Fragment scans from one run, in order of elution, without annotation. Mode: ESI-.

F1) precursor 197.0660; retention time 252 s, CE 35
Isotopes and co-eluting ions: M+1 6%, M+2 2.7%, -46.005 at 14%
- Big peaks, above 33% of base peak: 197.064, 153.075, 136.048, 124.048, 123.040
- Mid-size peaks, 8-33%: 135.064, 135.040, 108.021
- Small peaks, below 8%: 180.038, 179.054, 151.059, 109.029, 108.053

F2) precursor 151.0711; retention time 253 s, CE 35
- Big peaks, above 33% of base peak: 151.070, 106.077, 88.067, 86.051
- Mid-size peaks, 8-33%: 124.048, 108.021
- Small peaks, below 8%: 133.060

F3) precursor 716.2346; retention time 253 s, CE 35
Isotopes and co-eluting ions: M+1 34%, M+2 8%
- Big peaks, above 33% of base peak: 387.089, 386.087
- Mid-size peaks, 8-33%: 220.003
- Small peaks, below 8%: 705.210, 651.700, 605.428, 300.089, 275.251, 202.810, 181.929, 165.076, 95.921, 82.946

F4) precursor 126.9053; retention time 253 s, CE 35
- Big peaks, above 33% of base peak: 126.905
- Small peaks, below 8%: 83.050, 82.946, 80.916, 55.019

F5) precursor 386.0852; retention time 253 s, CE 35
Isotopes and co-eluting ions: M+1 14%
- Big peaks, above 33% of base peak: 227.959, 222.016, 220.001, 136.920, 130.038, 128.964, 127.943, 127.892, 75.029, 65.040

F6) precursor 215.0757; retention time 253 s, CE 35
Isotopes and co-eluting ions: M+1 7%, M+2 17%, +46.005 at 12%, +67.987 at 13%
- Big peaks, above 33% of base peak: 193.888, 181.070, 137.079, 120.053, 108.053, 89.964, 88.988, 72.009
- Mid-size peaks, 8-33%: 209.781, 197.065, 167.943

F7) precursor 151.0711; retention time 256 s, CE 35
- Big peaks, above 33% of base peak: 151.070, 106.077, 88.067, 86.051
- Small peaks, below 8%: 109.041, 107.050

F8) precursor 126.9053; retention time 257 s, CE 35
- Big peaks, above 33% of base peak: 126.905
- Small peaks, below 8%: 109.129, 104.059, 83.050, 80.917, 80.049, 76.872, 65.919, 55.019

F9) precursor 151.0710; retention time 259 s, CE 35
- Big peaks, above 33% of base peak: 151.070, 106.077, 88.067, 86.051
- Small peaks, below 8%: 133.060, 107.050

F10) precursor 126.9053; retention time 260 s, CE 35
- Big peaks, above 33% of base peak: 126.905
- Small peaks, below 8%: 83.050, 80.916, 72.951, 71.013

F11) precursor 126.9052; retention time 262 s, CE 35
- Big peaks, above 33% of base peak: 126.905
- Small peaks, below 8%: 83.050, 80.917, 65.998, 55.019, 54.059

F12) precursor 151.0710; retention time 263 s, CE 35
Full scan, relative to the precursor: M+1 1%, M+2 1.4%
- Big peaks, above 33% of base peak: 151.070, 106.077, 88.067
- Mid-size peaks, 8-33%: 86.051
- Small peaks, below 8%: 109.040

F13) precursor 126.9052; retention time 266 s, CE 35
- Big peaks, above 33% of base peak: 126.904
- Small peaks, below 8%: 85.029, 83.050, 80.916, 55.019

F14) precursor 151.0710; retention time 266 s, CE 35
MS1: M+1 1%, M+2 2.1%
- Big peaks, above 33% of base peak: 151.070, 106.077, 88.067
- Mid-size peaks, 8-33%: 86.051
- Small peaks, below 8%: 109.040, 107.050

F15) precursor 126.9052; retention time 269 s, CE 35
- Big peaks, above 33% of base peak: 126.905
- Small peaks, below 8%: 91.959, 83.050, 80.916, 55.019

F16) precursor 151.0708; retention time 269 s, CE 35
- Big peaks, above 33% of base peak: 106.077, 88.067, 86.051
- Mid-size peaks, 8-33%: 151.071

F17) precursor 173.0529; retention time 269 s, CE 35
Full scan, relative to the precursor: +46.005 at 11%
- Big peaks, above 33% of base peak: 173.052, 146.070
- Mid-size peaks, 8-33%: 106.077, 104.062
- Small peaks, below 8%: 144.054, 126.905, 111.081

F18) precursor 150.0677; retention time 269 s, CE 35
- Big peaks, above 33% of base peak: 150.067, 105.074, 87.063, 85.048
- Mid-size peaks, 8-33%: 106.077, 88.067
- Small peaks, below 8%: 86.051

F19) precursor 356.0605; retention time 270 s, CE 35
- Big peaks, above 33% of base peak: 356.060, 280.020, 205.997, 203.982
- Mid-size peaks, 8-33%: 235.028, 223.000, 158.989
- Small peaks, below 8%: 207.005, 161.004

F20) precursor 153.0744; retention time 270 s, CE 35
- Big peaks, above 33% of base peak: 153.074, 108.081, 106.077, 88.067
- Mid-size peaks, 8-33%: 90.071, 86.051

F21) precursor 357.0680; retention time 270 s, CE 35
- Big peaks, above 33% of base peak: 357.067, 267.081
- Mid-size peaks, 8-33%: 339.057, 312.074, 265.065, 223.000, 207.005, 196.018, 178.007, 106.077, 104.062
- Small peaks, below 8%: 310.058, 294.063, 249.071, 206.997, 204.990, 175.991, 159.996

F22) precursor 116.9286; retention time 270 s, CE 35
- Big peaks, above 33% of base peak: 116.928, 99.925
- Mid-size peaks, 8-33%: 73.029

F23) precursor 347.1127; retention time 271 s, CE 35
- Big peaks, above 33% of base peak: 173.052, 151.070
- Mid-size peaks, 8-33%: 347.112, 146.070, 106.077
- Small peaks, below 8%: 88.067

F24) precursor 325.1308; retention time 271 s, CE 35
- Big peaks, above 33% of base peak: 173.052
- Mid-size peaks, 8-33%: 151.071, 146.070, 106.077
- Small peaks, below 8%: 88.067

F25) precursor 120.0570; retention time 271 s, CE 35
- Big peaks, above 33% of base peak: 120.057, 75.063, 61.020
- Mid-size peaks, 8-33%: 102.046, 76.048, 61.988
- Small peaks, below 8%: 65.014, 63.924

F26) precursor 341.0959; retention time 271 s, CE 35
- Big peaks, above 33% of base peak: 341.095, 323.084, 207.027
- Mid-size peaks, 8-33%: 278.091, 249.094, 151.070, 106.077, 88.067
- Small peaks, below 8%: 267.103, 265.087, 237.066, 224.062, 221.071, 206.052, 189.047, 189.026, 180.045, 178.029

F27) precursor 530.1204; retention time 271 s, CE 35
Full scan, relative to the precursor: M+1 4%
- Big peaks, above 33% of base peak: 356.059
- Mid-size peaks, 8-33%: 280.020, 205.997
- Small peaks, below 8%: 530.118, 203.982, 151.070

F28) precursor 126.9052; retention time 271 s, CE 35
- Big peaks, above 33% of base peak: 126.904
- Small peaks, below 8%: 83.050, 82.078, 80.916, 55.018

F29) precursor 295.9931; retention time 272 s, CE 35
- Big peaks, above 33% of base peak: 207.005, 205.997, 203.982, 158.989
- Mid-size peaks, 8-33%: 250.995, 204.990, 161.894, 161.004, 159.996, 117.935, 101.941, 89.941
- Small peaks, below 8%: 295.992, 223.004, 179.015, 162.012, 147.969, 100.933

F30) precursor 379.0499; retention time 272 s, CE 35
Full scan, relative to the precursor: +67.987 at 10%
- Big peaks, above 33% of base peak: 379.049, 223.000, 207.005
- Mid-size peaks, 8-33%: 334.056, 204.989, 178.007, 159.996
- Small peaks, below 8%: 194.002, 162.012

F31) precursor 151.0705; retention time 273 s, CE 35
- Big peaks, above 33% of base peak: 151.071, 106.077, 88.067
- Mid-size peaks, 8-33%: 86.051

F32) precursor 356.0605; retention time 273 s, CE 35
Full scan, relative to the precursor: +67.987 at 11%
- Big peaks, above 33% of base peak: 356.059, 280.020, 205.997, 203.982
- Mid-size peaks, 8-33%: 235.027, 158.989
- Small peaks, below 8%: 223.000, 207.005, 161.004

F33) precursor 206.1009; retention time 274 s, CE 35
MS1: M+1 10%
- Big peaks, above 33% of base peak: 206.101, 188.091, 96.033, 92.058
- Mid-size peaks, 8-33%: 148.048, 125.873
- Small peaks, below 8%: 165.075, 57.045

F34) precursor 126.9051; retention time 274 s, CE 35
- Big peaks, above 33% of base peak: 126.905
- Small peaks, below 8%: 114.076, 102.912, 86.024, 83.868, 83.050, 80.917, 80.893, 55.019

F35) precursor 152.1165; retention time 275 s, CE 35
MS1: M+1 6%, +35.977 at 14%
- Big peaks, above 33% of base peak: 152.116
- Mid-size peaks, 8-33%: 124.122, 124.062, 122.037, 110.036, 108.127, 88.067, 67.030
- Small peaks, below 8%: 108.993, 106.077, 92.899, 86.051, 58.889

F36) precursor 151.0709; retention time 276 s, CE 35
- Big peaks, above 33% of base peak: 151.070, 106.077, 88.067, 86.051

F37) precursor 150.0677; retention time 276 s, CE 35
- Big peaks, above 33% of base peak: 150.067, 105.074, 87.063, 85.048
- Mid-size peaks, 8-33%: 132.056, 106.077, 88.067
- Small peaks, below 8%: 67.062, 56.012

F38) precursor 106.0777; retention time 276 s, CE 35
- Big peaks, above 33% of base peak: 106.077, 65.014
- Mid-size peaks, 8-33%: 71.925, 67.021, 64.019, 53.080

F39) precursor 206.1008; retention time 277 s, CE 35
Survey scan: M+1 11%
- Big peaks, above 33% of base peak: 188.091, 125.873, 92.058
- Mid-size peaks, 8-33%: 206.101, 160.842, 148.048, 96.033
- Small peaks, below 8%: 161.849, 126.881, 99.946

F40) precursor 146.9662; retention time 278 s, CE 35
- Big peaks, above 33% of base peak: 61.988
- Mid-size peaks, 8-33%: 102.948, 58.959
- Small peaks, below 8%: 56.943

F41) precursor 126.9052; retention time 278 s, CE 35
- Big peaks, above 33% of base peak: 126.905
- Small peaks, below 8%: 88.126, 85.040, 83.050, 80.917, 74.964, 55.019

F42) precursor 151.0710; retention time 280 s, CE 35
- Big peaks, above 33% of base peak: 151.071, 106.077, 88.067
- Mid-size peaks, 8-33%: 86.051

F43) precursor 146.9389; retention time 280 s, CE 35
- Big peaks, above 33% of base peak: 61.988
- Mid-size peaks, 8-33%: 102.948, 58.959
- Small peaks, below 8%: 56.943

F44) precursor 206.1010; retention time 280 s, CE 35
- Big peaks, above 33% of base peak: 125.873
- Mid-size peaks, 8-33%: 160.841
- Small peaks, below 8%: 188.090, 161.849, 92.058

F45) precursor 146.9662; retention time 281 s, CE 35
- Big peaks, above 33% of base peak: 61.988
- Mid-size peaks, 8-33%: 102.948, 58.959
- Small peaks, below 8%: 59.013, 56.943

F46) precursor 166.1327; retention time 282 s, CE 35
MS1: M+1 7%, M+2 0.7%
- Big peaks, above 33% of base peak: 124.121
- Mid-size peaks, 8-33%: 166.132
- Small peaks, below 8%: 122.142

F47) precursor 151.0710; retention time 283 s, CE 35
- Big peaks, above 33% of base peak: 151.070, 106.077, 88.067
- Mid-size peaks, 8-33%: 86.051

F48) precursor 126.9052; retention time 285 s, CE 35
- Big peaks, above 33% of base peak: 126.905
- Small peaks, below 8%: 109.944, 86.025, 85.040, 83.991, 83.050, 79.052, 68.998, 65.998, 64.933, 55.019

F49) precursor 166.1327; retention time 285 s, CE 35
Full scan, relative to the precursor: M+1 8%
- Big peaks, above 33% of base peak: 124.121
- Mid-size peaks, 8-33%: 166.132
- Small peaks, below 8%: 122.142

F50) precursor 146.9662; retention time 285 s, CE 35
- Big peaks, above 33% of base peak: 61.988
- Mid-size peaks, 8-33%: 102.948, 58.959
- Small peaks, below 8%: 59.013, 56.943

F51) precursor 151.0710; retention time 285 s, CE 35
- Big peaks, above 33% of base peak: 151.070, 106.077, 88.067, 86.051

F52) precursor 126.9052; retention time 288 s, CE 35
- Big peaks, above 33% of base peak: 126.905
- Small peaks, below 8%: 86.025, 83.050, 80.917, 55.019

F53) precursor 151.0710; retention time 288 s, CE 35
- Big peaks, above 33% of base peak: 106.077, 88.067, 86.051
- Mid-size peaks, 8-33%: 151.071

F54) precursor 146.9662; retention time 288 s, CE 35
- Big peaks, above 33% of base peak: 61.988
- Mid-size peaks, 8-33%: 102.948, 58.959
- Small peaks, below 8%: 59.013, 56.943

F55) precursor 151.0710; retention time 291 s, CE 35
- Big peaks, above 33% of base peak: 151.071, 106.077, 88.067
- Mid-size peaks, 8-33%: 86.051

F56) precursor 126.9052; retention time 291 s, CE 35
- Big peaks, above 33% of base peak: 126.905
- Small peaks, below 8%: 86.024, 85.040, 83.050, 82.946, 65.998, 56.032, 55.019, 53.078

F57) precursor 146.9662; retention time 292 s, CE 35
- Big peaks, above 33% of base peak: 61.988
- Mid-size peaks, 8-33%: 102.948, 58.959
- Small peaks, below 8%: 56.943

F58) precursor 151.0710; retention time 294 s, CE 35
- Big peaks, above 33% of base peak: 151.071, 106.077, 88.067
- Mid-size peaks, 8-33%: 86.051

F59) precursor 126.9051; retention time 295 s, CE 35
- Big peaks, above 33% of base peak: 126.904
- Small peaks, below 8%: 98.989, 83.050, 56.900, 55.019

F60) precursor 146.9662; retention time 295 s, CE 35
- Big peaks, above 33% of base peak: 61.988
- Mid-size peaks, 8-33%: 58.959
- Small peaks, below 8%: 102.948

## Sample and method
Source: Homo sapiens
Mass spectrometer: Thermo Orbitrap Fusion Lumos Tribrid
Study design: Pre-infusion CD19 CAR-T cell products from leukemia patients were profiled by untargeted metabolomics. The design compares products from patients with long-term versus short-term clinical response.
Sample: clinical group: leukemia; method: reversed-phase negative mode; material: pre-infusion CD19 CAR-T cells; sample source: CAR-T cells; outcome: Long term responders
Title: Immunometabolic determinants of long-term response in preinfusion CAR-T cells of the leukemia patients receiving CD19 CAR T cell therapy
